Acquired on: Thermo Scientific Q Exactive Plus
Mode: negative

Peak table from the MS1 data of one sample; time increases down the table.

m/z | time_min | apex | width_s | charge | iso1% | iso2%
405.004 | 17.98 | 1.7e5 | 29 | 1 | 14 | -
212.989 | 17.98 | 1.1e5 | 29 | - | - | -
365.993 | 17.99 | 2.2e5 | 28 | 1 | 11 | -
326.982 | 18.00 | 3.5e5 | 25 | 1 | 9 | 2
173.978 | 18.00 | 3.2e5 | 29 | - | - | -
394.970 | 18.00 | 2.2e5 | 6 | - | - | -
258.995 | 18.00 | 2.1e5 | 29 | - | - | -
462.957 | 18.00 | 1.4e5 | 5 | 1 | 12 | -
433.981 | 18.00 | 1.3e5 | 11 | - | - | -
241.966 | 18.00 | 1.1e5 | 12 | 1 | 9 | -
501.968 | 18.00 | 8.5e4 | 6 | - | - | -
287.972 | 18.01 | 4.5e5 | 8 | 1 | 8 | -
90.010 | 18.01 | 2.5e5 | 3 | - | - | -
220.966 | 18.01 | 1.7e5 | 9 | - | - | -
113.926 | 18.03 | 6.5e5 | 3 | - | - | -
102.932 | 18.03 | 5.9e5 | 4 | - | - | -
135.895 | 18.03 | 5.9e5 | 3 | - | - | -
93.009 | 18.03 | 5.6e5 | 3 | - | - | -
142.929 | 18.03 | 5.4e5 | 3 | - | - | -
135.971 | 18.03 | 5.1e5 | 4 | - | - | -
98.949 | 18.03 | 4.7e5 | 3 | - | - | -
139.945 | 18.03 | 4.5e5 | 3 | - | - | -
117.919 | 18.03 | 3.6e5 | 3 | - | - | -
248.973 | 18.03 | 2.9e5 | 3 | - | - | -
132.923 | 18.03 | 2.8e5 | 3 | - | - | -
109.934 | 18.03 | 2.6e5 | 3 | - | - | -
184.934 | 18.03 | 2.5e5 | 3 | - | - | -
125.929 | 18.03 | 2.4e5 | 3 | - | - | -
372.949 | 18.03 | 2.2e5 | 3 | - | - | -
251.922 | 18.03 | 1.9e5 | 3 | - | - | -
121.004 | 18.03 | 1.9e5 | 3 | - | - | -
304.962 | 18.03 | 1.8e5 | 3 | - | - | -
212.937 | 18.03 | 1.2e5 | 5 | - | - | -
181.940 | 18.03 | 1.1e5 | 3 | - | - | -
343.972 | 18.03 | 1.1e5 | 3 | - | - | -
275.985 | 18.03 | 9.7e4 | 3 | - | - | -
97.931 | 18.03 | 9.7e4 | 3 | - | - | -
411.960 | 18.03 | 8.7e4 | 3 | - | - | -
293.179 | 18.04 | 7.2e5 | 4 | 1 | 16 | -
152.978 | 18.04 | 5.9e5 | 8 | - | - | -
168.987 | 18.04 | 5.9e5 | 4 | - | - | -
219.984 | 18.04 | 4.2e5 | 8 | - | - | -
280.898 | 18.04 | 3.1e5 | 3 | - | - | -
536.306 | 18.04 | 3.0e5 | 4 | 1 | 35 | -
132.900 | 18.04 | 2.4e5 | 3 | - | - | -
212.911 | 18.04 | 2.4e5 | 3 | - | - | -
110.976 | 18.04 | 2.0e5 | 3 | - | - | -
265.951 | 18.04 | 1.8e5 | 4 | - | - | -
137.892 | 18.04 | 1.8e5 | 3 | - | - | -
186.002 | 18.04 | 1.7e5 | 3 | - | - | -
337.206 | 18.04 | 1.5e5 | 4 | - | - | -
309.174 | 18.04 | 1.5e5 | 4 | - | - | -
550.284 | 18.04 | 1.3e5 | 4 | - | - | -
552.301 | 18.04 | 1.1e5 | 4 | - | - | -
495.315 | 18.04 | 1.1e5 | 4 | - | - | -
493.264 | 18.04 | 1.0e5 | 4 | - | - | -
353.200 | 18.04 | 9.9e4 | 4 | - | - | -
122.976 | 18.04 | 9.3e4 | 3 | - | - | -
321.211 | 18.04 | 9.3e4 | 5 | - | - | -
124.997 | 18.04 | 8.7e4 | 3 | - | - | -
381.232 | 18.04 | 8.1e4 | 4 | - | - | -
94.981 | 18.05 | 8.2e5 | 3 | - | - | -
119.947 | 18.05 | 7.7e5 | 3 | - | - | -
170.944 | 18.05 | 6.1e5 | 3 | - | - | -
311.169 | 18.05 | 5.9e5 | 3 | 1 | 21 | -
151.997 | 18.05 | 5.6e5 | 18 | - | - | -
141.968 | 18.05 | 4.5e5 | 6 | - | - | -
794.533 | 18.05 | 4.1e5 | 4 | 1 | 45 | -
497.295 | 18.05 | 4.1e5 | 6 | 1 | 32 | -
240.929 | 18.05 | 3.8e5 | 2 | - | - | -
355.959 | 18.05 | 3.7e5 | 7 | - | - | -
345.930 | 18.05 | 3.6e5 | 6 | - | - | -
491.320 | 18.05 | 3.5e5 | 4 | 1 | 37 | -
462.269 | 18.05 | 3.1e5 | 3 | 1 | 34 | -
277.943 | 18.05 | 2.9e5 | 6 | - | - | -
108.007 | 18.05 | 2.7e5 | 4 | - | - | -
297.153 | 18.05 | 2.6e5 | 3 | - | - | -
495.279 | 18.05 | 2.4e5 | 6 | 1 | 25 | -
523.263 | 18.05 | 2.4e5 | 4 | - | - | -
121.944 | 18.05 | 2.3e5 | 4 | - | - | -
172.941 | 18.05 | 1.9e5 | 4 | - | - | -
256.997 | 18.05 | 1.8e5 | 4 | - | - | -
812.544 | 18.05 | 1.8e5 | 4 | 1 | 43 | -
690.508 | 18.05 | 1.6e5 | 4 | - | - | -
477.305 | 18.05 | 1.6e5 | 6 | 1 | 41 | -
644.421 | 18.05 | 1.4e5 | 3 | - | - | -
493.336 | 18.05 | 1.4e5 | 4 | 1 | 22 | -
483.315 | 18.05 | 1.3e5 | 5 | - | - | -
513.290 | 18.05 | 1.3e5 | 5 | 1 | 19 | -
547.271 | 18.05 | 1.2e5 | 4 | - | - | -
588.467 | 18.05 | 1.1e5 | 4 | - | - | -
433.345 | 18.05 | 1.1e5 | 5 | - | - | -
572.303 | 18.05 | 1.1e5 | 5 | - | - | -
762.557 | 18.05 | 1.1e5 | 3 | - | - | -
736.519 | 18.05 | 9.9e4 | 3 | - | - | -
538.321 | 18.05 | 9.8e4 | 5 | - | - | -
778.537 | 18.05 | 8.7e4 | 4 | - | - | -
547.308 | 18.05 | 8.1e4 | 3 | - | - | -
374.907 | 18.07 | 9.0e5 | 2 | - | - | -
442.894 | 18.07 | 8.4e5 | 2 | - | - | -
